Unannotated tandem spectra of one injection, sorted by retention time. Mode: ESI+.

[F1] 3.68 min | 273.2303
mass                relative abundance
=======================================
150.0153            295
194.9373            108
209.0916            136
211.0598            85
225.0342            133
237.0394            236
253.0390            134
253.9900            97
255.0280            1000
256.0230            81

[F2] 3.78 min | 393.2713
mass                relative abundance
=======================================
216.0460            366
217.0782            40
300.0674            1000
301.0886            191
333.0753            71
343.0469            65
361.0422            228
361.9928            39
375.0530            317
376.0528            54

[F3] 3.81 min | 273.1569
mass                relative abundance
=======================================
150.0697            220
151.9593            196
198.0503            213
229.0108            232
237.0520            355
244.0005            289
245.0039            227
253.0402            302
254.0213            649
255.0765            1000

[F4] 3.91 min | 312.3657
mass                relative abundance
=======================================
117.0597            71
145.0684            675
146.0388            66
175.0874            66
176.0649            38
177.0175            1000
178.0399            116
187.9886            613
189.0448            68
295.0637            32

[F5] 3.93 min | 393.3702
mass                relative abundance
=======================================
216.0457            336
268.1033            226
300.0633            1000
361.0660            406
362.1614            187
363.0984            147
374.1301            659
375.0515            850
376.0456            326
377.1220            165

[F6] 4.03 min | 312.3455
mass                relative abundance
=======================================
117.1013            93
145.0531            665
146.0894            102
175.0659            77
177.0125            1000
177.9948            86
187.9918            743
188.9812            53
294.1289            53
295.0613            66

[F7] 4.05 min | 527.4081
mass                relative abundance
=======================================
268.0502            42
353.1612            456
354.1635            92
436.2415            39
436.9666            40
437.2292            199
438.1847            1000
439.2003            191
440.2332            40

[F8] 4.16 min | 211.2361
mass                relative abundance
=======================================
111.1327            119
132.9302            109
136.9922            134
151.0232            143
163.0484            121
167.0300            197
178.9956            447
191.0549            792
192.1194            128
193.0464            1000

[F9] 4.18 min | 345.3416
mass                relative abundance
=======================================
189.0899            147
191.1499            154
235.0746            141
237.0679            110
277.1733            161
295.1508            649
296.1605            169
313.1440            551
327.1978            1000
328.1648            211

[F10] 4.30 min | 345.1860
mass                relative abundance
=======================================
189.1081            149
191.1338            186
237.1304            190
267.1495            134
277.1762            210
295.1567            903
313.1339            517
325.1260            222
327.1849            1000
328.1119            222

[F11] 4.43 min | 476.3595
mass                relative abundance
=======================================
313.9947            49
415.1858            37
418.0856            42
427.0767            39
429.0635            51
444.1539            34
457.1270            111
458.1735            118
459.2202            1000
460.2141            211

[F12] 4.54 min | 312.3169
mass                relative abundance
=======================================
144.9882            124
176.9922            1000
178.0396            110

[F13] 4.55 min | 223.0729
mass                relative abundance
=======================================
121.9375            532
157.0920            780
163.0496            516
165.0009            542
175.1184            936
178.1273            853
178.9263            1000
195.0010            542
203.1432            975
204.0623            604

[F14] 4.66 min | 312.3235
mass                relative abundance
=======================================
144.9362            90
177.0190            1000
178.0054            52
187.9751            176
247.0467            56
269.1343            60
279.1242            97
293.0641            334
294.0983            205
295.1036            166

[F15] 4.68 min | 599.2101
mass                relative abundance
=======================================
381.1491            41
425.1165            80
426.1259            41
448.1982            339
449.1815            116
509.5099            33
510.1586            1000
511.1229            255
537.2251            93
538.0986            35

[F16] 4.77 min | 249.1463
mass                relative abundance
=======================================
131.0500            424
157.0869            260
159.0938            613
187.0309            1000
189.1051            647
204.0485            398
219.0451            315
221.0873            320
230.0500            326
231.0172            500

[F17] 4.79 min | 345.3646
mass                relative abundance
=======================================
189.1331            140
191.1456            178
237.0928            105
271.2590            101
277.2076            101
295.1528            707
313.1528            486
326.0650            124
327.1685            1000
328.1662            197

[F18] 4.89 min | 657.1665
mass                relative abundance
=======================================
486.1100            148
487.0962            92
504.1093            108
621.1501            176
622.1421            92
639.1542            1000
640.1020            379

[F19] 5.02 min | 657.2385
mass                relative abundance
=======================================
486.1033            104
487.1072            46
504.0903            68
619.2004            38
620.1199            56
621.1099            169
622.1512            81
638.1229            53
639.1218            1000
640.0844            357

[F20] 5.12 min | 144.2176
mass                relative abundance
=======================================
100.0232            307
125.1461            449
125.8966            1000

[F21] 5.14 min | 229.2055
mass                relative abundance
=======================================
102.0530            148
119.1465            63
179.0217            142
181.1117            205
184.9929            50
186.8710            100
199.0858            85
209.0779            1000
210.0825            278
211.0585            63

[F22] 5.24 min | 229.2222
mass                relative abundance
=======================================
167.1464            69
181.0648            184
186.1079            63
198.9682            129
209.1071            1000
210.0613            327
211.0893            78
212.0216            77

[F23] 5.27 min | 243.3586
mass                relative abundance
=======================================
144.0251            414
168.0097            398
179.1467            269
180.9942            310
182.0501            291
215.9817            394
222.7768            286
223.1180            1000
224.0071            383
225.0009            397

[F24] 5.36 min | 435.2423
mass                relative abundance
=======================================
221.0648            35
233.0397            53
235.0181            39
251.0279            116
417.1211            1000
418.1115            267

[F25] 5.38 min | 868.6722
mass                relative abundance
=======================================
704.3954            88
720.3844            164
721.3976            83
722.4348            296
723.4382            131
847.4396            88
850.4966            1000
851.4655            428
852.4680            204
866.5015            845

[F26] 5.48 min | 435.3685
mass                relative abundance
=======================================
233.0358            238
263.0380            103
271.0747            110
299.0477            92
403.1118            181
405.1010            83
416.1478            263
417.1051            1000
418.1242            357
419.1071            162

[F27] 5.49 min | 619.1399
mass                relative abundance
=======================================
332.1467            231
357.1413            302
417.1954            516
463.1395            204
481.1626            1000
482.1264            382
488.1293            447
489.0807            206
502.1871            396
548.1691            185

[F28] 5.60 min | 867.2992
mass                relative abundance
=======================================
380.2707            55
394.2775            59
412.2661            377
413.3108            139
414.2582            71
720.4079            1000
721.4130            508
722.3921            439
723.3807            149
850.4946            535

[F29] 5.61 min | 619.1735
mass                relative abundance
=======================================
332.1224            372
360.1515            257
367.1414            288
417.1748            1000
445.1940            316
463.1685            417
502.2184            831
503.2556            238
547.2355            431
548.1545            322

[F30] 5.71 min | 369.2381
mass                relative abundance
=======================================
251.0247            69
307.0015            89
312.9510            69
315.0400            73
325.0081            70
333.0564            130
349.0399            316
350.0487            115
351.0316            1000
352.0257            200

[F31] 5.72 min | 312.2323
mass                relative abundance
=======================================
117.0720            192
143.0529            150
145.0267            1000
161.9989            280
177.0213            822
187.9779            228
217.9908            250
293.0540            170
294.1525            172
295.0520            214

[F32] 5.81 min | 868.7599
mass                relative abundance
=======================================
396.2966            34
722.3900            96
723.4716            43
724.4099            31
850.5050            1000
851.4483            495
852.4662            120
866.4662            75

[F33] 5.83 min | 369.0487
mass                relative abundance
=======================================
203.0258            124
250.9780            91
267.0025            316
268.9747            255
325.0092            278
330.9864            105
333.0337            81
349.0264            1000
350.0437            154
351.0245            301

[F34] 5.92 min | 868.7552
mass                relative abundance
=======================================
722.4106            47
850.4948            1000
851.4536            591
852.4572            130
866.4407            89

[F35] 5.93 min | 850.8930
mass                relative abundance
=======================================
364.2844            152
378.3348            67
380.3023            109
396.2893            257
397.2679            64
398.3360            73
704.4100            1000
705.3981            485
706.4028            250
834.4297            154

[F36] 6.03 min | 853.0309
mass                relative abundance
=======================================
380.2841            37
398.3271            251
399.3080            42
560.3938            30
706.4191            1000
707.4007            400
708.4042            93

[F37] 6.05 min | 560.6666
mass                relative abundance
=======================================
366.2476            46
380.2698            120
381.2560            32
398.3056            1000
399.3059            197

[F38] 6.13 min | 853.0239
mass                relative abundance
=======================================
398.3384            232
399.3260            54
706.4207            1000
707.3624            436
708.3882            123

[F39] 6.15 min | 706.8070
mass                relative abundance
=======================================
380.3294            56
398.3183            645
399.3216            158
560.3369            1000
561.3074            441
562.4031            63

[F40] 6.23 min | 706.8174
mass                relative abundance
=======================================
380.2683            52
398.3024            583
399.3121            146
560.3502            1000
561.3085            274
562.2495            52

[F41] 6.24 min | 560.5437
mass                relative abundance
=======================================
339.2469            33
366.2704            51
367.3167            44
380.2636            117
381.3681            62
398.2852            1000
399.3197            306
400.3279            61

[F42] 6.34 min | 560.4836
mass                relative abundance
=======================================
366.3048            58
380.3351            102
381.3778            37
398.2967            1000
399.3286            269
400.3755            50
542.0753            52
543.0624            50
543.2809            41
544.0927            31

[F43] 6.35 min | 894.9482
mass                relative abundance
=======================================
398.3224            418
706.4191            1000
707.4416            529
734.4246            593
735.3978            242
748.4625            734
749.4235            315
764.4150            267
834.5219            916
835.4952            508

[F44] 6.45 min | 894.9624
mass                relative abundance
=======================================
398.3164            500
706.4042            996
707.4393            431
734.4153            297
748.4484            1000
749.4406            445
750.3795            180
834.4857            763
835.5040            474
836.4853            176

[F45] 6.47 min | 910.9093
mass                relative abundance
=======================================
398.3572            798
706.4322            275
748.4492            503
750.4327            757
751.4108            336
764.4278            1000
765.4260            564
850.4998            642
851.5179            249
908.5036            942

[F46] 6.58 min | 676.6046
mass                relative abundance
=======================================
398.2901            782
399.2963            290
530.3662            1000
531.3221            574
613.0499            160
645.1409            155
657.1177            332
658.2631            165
659.1196            306
660.2059            216

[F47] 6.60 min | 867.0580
mass                relative abundance
=======================================
377.2597            228
395.2312            198
398.3305            375
413.3354            307
706.4312            854
720.3877            835
721.3892            472
722.4120            867
849.4527            1000
850.4296            226

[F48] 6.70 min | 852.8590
mass                relative abundance
=======================================
380.3590            30
398.2964            211
399.3058            75
561.3487            36
706.3955            1000
707.4011            531
708.4528            83

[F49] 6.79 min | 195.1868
mass                relative abundance
=======================================
135.0714            1000
136.9760            523
147.0216            531
159.1469            294
176.9957            418

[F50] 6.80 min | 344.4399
mass                relative abundance
=======================================
155.9947            99
158.0146            118
185.0975            101
202.0418            1000
203.0173            373
295.1387            176
302.1045            92
313.1277            95
327.0501            961
328.1489            116

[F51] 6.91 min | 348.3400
mass                relative abundance
=======================================
276.8469            238
277.0132            78
277.9691            73
278.2376            118
280.9397            122
289.2972            68
307.0864            1000
308.1155            99
329.1599            116
331.0103            87

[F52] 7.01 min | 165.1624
mass                relative abundance
=======================================
144.9586            1000

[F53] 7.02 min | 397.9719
mass                relative abundance
=======================================
126.1175            242
157.0867            472
159.0978            302
171.0844            234
253.1684            618
327.2615            1000
380.2961            270
382.2698            423
383.2605            419
396.2720            218

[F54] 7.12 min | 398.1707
mass                relative abundance
=======================================
157.1152            457
173.1708            481
197.0584            420
253.1616            1000
327.2368            791
378.2802            319
380.1505            326
381.0724            335
382.2205            768
383.2580            399

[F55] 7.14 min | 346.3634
mass                relative abundance
=======================================
141.1202            48
156.0551            85
158.0950            142
184.0699            83
185.0704            122
202.0495            864
203.0237            713
204.0497            100
329.0701            1000
330.0635            224

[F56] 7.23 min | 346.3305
mass                relative abundance
=======================================
156.1175            102
158.0537            191
185.0420            158
202.0179            865
203.0269            743
204.0627            83
328.2767            71
329.0912            1000
329.7561            82
330.0829            175

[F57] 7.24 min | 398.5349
mass                relative abundance
=======================================
126.1283            451
202.0726            739
295.1731            433
327.2205            399
350.9692            396
351.2241            517
379.0832            732
380.2961            1000
381.1608            620
383.2366            516

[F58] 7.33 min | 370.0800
mass                relative abundance
=======================================
149.0758            215
156.0680            211
158.0915            177
184.0807            158
187.0366            323
202.0502            1000
203.0336            223
307.1046            171
351.0543            202
353.0807            145

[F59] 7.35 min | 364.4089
mass                relative abundance
=======================================
202.0224            168
276.9796            102
288.9702            36
303.0208            36
327.1014            39
329.0811            306
345.1241            224
345.7255            82
346.1285            1000
347.0355            197

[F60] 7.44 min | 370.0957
mass                relative abundance
=======================================
202.0278            95
333.0260            41
335.0220            40
350.1039            36
351.0548            1000
352.0686            212
353.0674            231

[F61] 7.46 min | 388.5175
mass                relative abundance
=======================================
202.0350            171
328.0780            124
343.1136            43
345.0661            296
346.0659            48
353.0836            104
359.0597            121
369.2135            196
370.1014            1000
371.1295            281

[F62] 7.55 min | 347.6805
mass                relative abundance
=======================================
141.1147            46
158.1189            588
159.0720            66
169.0397            59
176.1158            245
187.0601            198
204.0516            1000
302.1465            171
330.1249            302
331.0979            49

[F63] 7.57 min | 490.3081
mass                relative abundance
=======================================
189.0658            101
199.0686            354
216.0814            1000
217.1047            146
290.0730            142
444.7147            107
471.2310            115
472.2249            309
473.2105            137
474.3039            126

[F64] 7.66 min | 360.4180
mass                relative abundance
=======================================
156.0621            142
158.1007            179
185.0044            102
202.0504            867
203.0265            765
204.0311            120
341.1567            71
342.3176            95
343.0963            1000
344.0963            270

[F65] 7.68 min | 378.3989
mass                relative abundance
=======================================
202.0473            238
203.0379            58
343.1330            240
344.0941            111
360.1393            1000
360.8375            57
361.1407            145

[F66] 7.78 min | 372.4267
mass                relative abundance
=======================================
156.0805            182
158.0769            201
183.9960            105
185.0575            117
202.0334            1000
203.0066            708
293.1365            95
354.7945            261
355.1165            633
356.1039            195

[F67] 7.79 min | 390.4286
mass                relative abundance
=======================================
202.0536            175
203.0474            34
355.0726            177
356.1692            78
372.1343            1000
372.7166            35
373.1443            170

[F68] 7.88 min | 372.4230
mass                relative abundance
=======================================
141.1014            60
156.0877            112
158.1224            168
184.0564            76
185.0399            108
202.0655            779
203.0491            305
354.2742            52
355.0934            1000
356.0918            94

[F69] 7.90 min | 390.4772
mass                relative abundance
=======================================
202.0464            138
202.9968            39
355.1190            233
356.1243            91
372.1685            1000
373.1169            185

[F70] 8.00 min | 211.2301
mass                relative abundance
=======================================
105.0423            83
108.8657            574
123.0473            1000
151.0846            390
193.1613            724

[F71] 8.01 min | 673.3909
mass                relative abundance
=======================================
256.1107            73
284.0781            44
302.1110            533
303.0628            113
373.1007            73
520.1754            1000
521.1610            229
627.2807            49
645.2354            54
655.1518            64

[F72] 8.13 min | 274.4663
mass                relative abundance
=======================================
102.1312            105
106.1356            185
201.0530            45
216.2742            70
238.9019            68
239.1686            163
240.0529            36
255.2303            47
256.2156            1000
257.0608            168

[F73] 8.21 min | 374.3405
mass                relative abundance
=======================================
141.0552            54
156.0443            80
158.0634            175
185.0088            129
202.0462            632
203.0038            519
204.0217            128
356.1724            43
357.1293            1000
358.0307            147

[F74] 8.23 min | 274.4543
mass                relative abundance
=======================================
102.0895            121
106.0701            174
123.0876            91
161.0361            202
162.1575            73
212.1888            379
239.1740            313
245.0760            94
256.2626            1000
257.0510            136

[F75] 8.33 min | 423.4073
mass                relative abundance
=======================================
222.9934            262
277.1058            193
295.1120            988
296.0780            124
351.0751            798
369.1186            1000
401.0387            129
404.1812            121
405.2420            443
406.2345            193

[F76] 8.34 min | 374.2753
mass                relative abundance
=======================================
158.0108            396
169.0632            208
184.0104            280
202.0654            1000
203.0643            500
204.0659            354
355.0479            255
356.1678            340
356.9308            630
357.1229            598

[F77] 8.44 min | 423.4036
mass                relative abundance
=======================================
195.1083            117
295.1516            318
296.1481            115
335.1363            141
351.0946            294
387.1836            313
388.2281            213
392.0962            124
405.2010            1000
406.2332            298

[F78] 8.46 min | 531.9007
mass                relative abundance
=======================================
349.0158            302
482.2504            222
485.7235            331
487.1701            333
494.1374            335
495.1627            290
512.1522            543
513.2025            1000
514.1379            607
515.0556            388

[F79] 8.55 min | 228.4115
mass                relative abundance
=======================================
112.0445            214
123.0742            291
130.0791            171
149.0311            164
181.1281            260
187.0220            203
191.1359            299
193.0840            182
207.1001            329
209.0910            1000

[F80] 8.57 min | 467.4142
mass                relative abundance
=======================================
175.0766            270
203.0167            809
421.2139            1000
422.1627            807
422.6931            471
423.2123            350
448.1929            749
449.2625            707
450.2887            477
451.1643            426

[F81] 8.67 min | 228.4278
mass                relative abundance
=======================================
102.0482            460
124.0531            525
141.0590            904
153.1467            769
180.9783            649
185.0531            808
190.1023            437
191.1504            1000
199.0840            516
209.2499            827

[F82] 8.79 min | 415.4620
mass                relative abundance
=======================================
117.0703            56
119.0852            1000
120.0619            141
127.0337            74
133.0227            182
246.9977            69
277.0436            159
295.0146            346
295.9464            71
397.1462            118

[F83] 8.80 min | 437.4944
mass                relative abundance
=======================================
243.0488            100
303.0731            1000
304.0690            208
392.1946            183
392.7104            76
393.2273            79
407.0640            124
419.2852            190
420.2412            106
421.1963            90

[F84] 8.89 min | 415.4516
mass                relative abundance
=======================================
119.0952            1000
120.0851            66
127.0063            80
133.0643            106
246.7815            50
277.0083            102
295.0633            330
396.1633            46
397.1462            262
398.2034            111

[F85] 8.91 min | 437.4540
mass                relative abundance
=======================================
243.1019            101
303.0846            1000
304.1063            162
391.6706            219
392.1598            125
393.1338            190
418.2710            130
419.1675            141
420.2656            91
421.2397            110

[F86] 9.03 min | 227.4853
mass                relative abundance
=======================================
123.0300            33
149.0860            81
153.0969            75
167.1202            88
193.2042            108
195.0892            1000
196.1178            36
209.0823            65
211.0945            115

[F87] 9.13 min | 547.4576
mass                relative abundance
=======================================
350.0230            113
385.1504            1000
386.1860            250
502.2057            132
502.7068            113
503.2247            175
519.1943            117
528.2994            169
529.1324            229
530.1439            105

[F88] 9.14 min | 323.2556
mass                relative abundance
=======================================
100.0843            139
209.1781            158
221.1485            1000
222.0621            248
247.1783            151
285.1617            410
303.0684            211
303.2744            211
304.1041            161
306.1468            174

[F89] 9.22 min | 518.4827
mass                relative abundance
=======================================
184.0205            1000
185.0205            43
500.2673            761
501.2738            271
502.2463            38

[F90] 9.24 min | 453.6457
mass                relative abundance
=======================================
187.1146            745
188.1384            144
197.0432            148
212.1271            431
213.0733            118
226.0866            173
227.1098            285
355.2180            1000
356.1952            260
435.3439            91

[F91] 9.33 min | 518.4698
mass                relative abundance
=======================================
184.0647            983
185.0625            55
471.1018            74
471.7670            56
472.2861            84
473.2015            68
499.1424            59
500.2590            1000
501.2483            285
502.2529            44

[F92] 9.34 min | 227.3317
mass                relative abundance
=======================================
107.1057            240
109.1157            579
113.1391            246
121.1347            1000
127.0717            162
135.1258            714
149.1091            756
151.1298            155
191.1379            963
209.1162            304

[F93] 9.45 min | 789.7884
mass                relative abundance
=======================================
535.2000            1000
536.1823            210
547.1785            524
548.1747            145
565.1534            151
587.3005            139
591.2552            319
672.3594            170
771.4302            600
772.4386            206

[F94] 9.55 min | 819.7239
mass                relative abundance
=======================================
547.2297            1000
548.2333            189
549.2496            860
550.2479            295
591.2106            338
617.3539            222
621.2589            218
702.4774            186
787.3889            259
801.4424            448

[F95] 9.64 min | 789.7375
mass                relative abundance
=======================================
533.2371            118
535.2712            234
547.2609            239
549.2456            1000
550.2593            272
551.2097            200
591.2153            152
672.3876            123
771.4003            195
772.4152            119

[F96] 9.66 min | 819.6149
mass                relative abundance
=======================================
452.2424            181
532.3300            149
547.2144            1000
548.2183            194
591.1823            282
617.3509            249
621.2455            197
702.4144            226
801.4213            600
802.4408            229

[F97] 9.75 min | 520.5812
mass                relative abundance
=======================================
184.0446            1000
185.0149            70
502.3040            767
503.2573            194
504.2995            33

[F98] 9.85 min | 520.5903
mass                relative abundance
=======================================
183.0655            37
184.0324            1000
185.0190            58
352.3356            39
436.9610            32
437.1541            69
502.2719            782
503.2933            201
504.2520            61

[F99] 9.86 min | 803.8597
mass                relative abundance
=======================================
516.3324            263
517.3331            123
549.2358            1000
550.2288            184
601.3461            334
605.2159            448
606.2635            129
629.3071            122
686.3926            235
785.4202            251

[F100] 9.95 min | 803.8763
mass                relative abundance
=======================================
516.3281            187
547.2386            325
549.2437            1000
550.1921            196
591.1969            104
601.3290            219
605.2036            220
629.2980            85
686.3975            136
785.4291            206

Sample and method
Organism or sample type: Fungi
Instrument: amaZon X
Preparation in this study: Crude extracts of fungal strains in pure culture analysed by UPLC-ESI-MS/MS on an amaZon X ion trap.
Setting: root endosphere isolate
Method: UPLC-ESI-MS/MS, amaZon X
Material: crude extract of pure fungal culture
Dataset: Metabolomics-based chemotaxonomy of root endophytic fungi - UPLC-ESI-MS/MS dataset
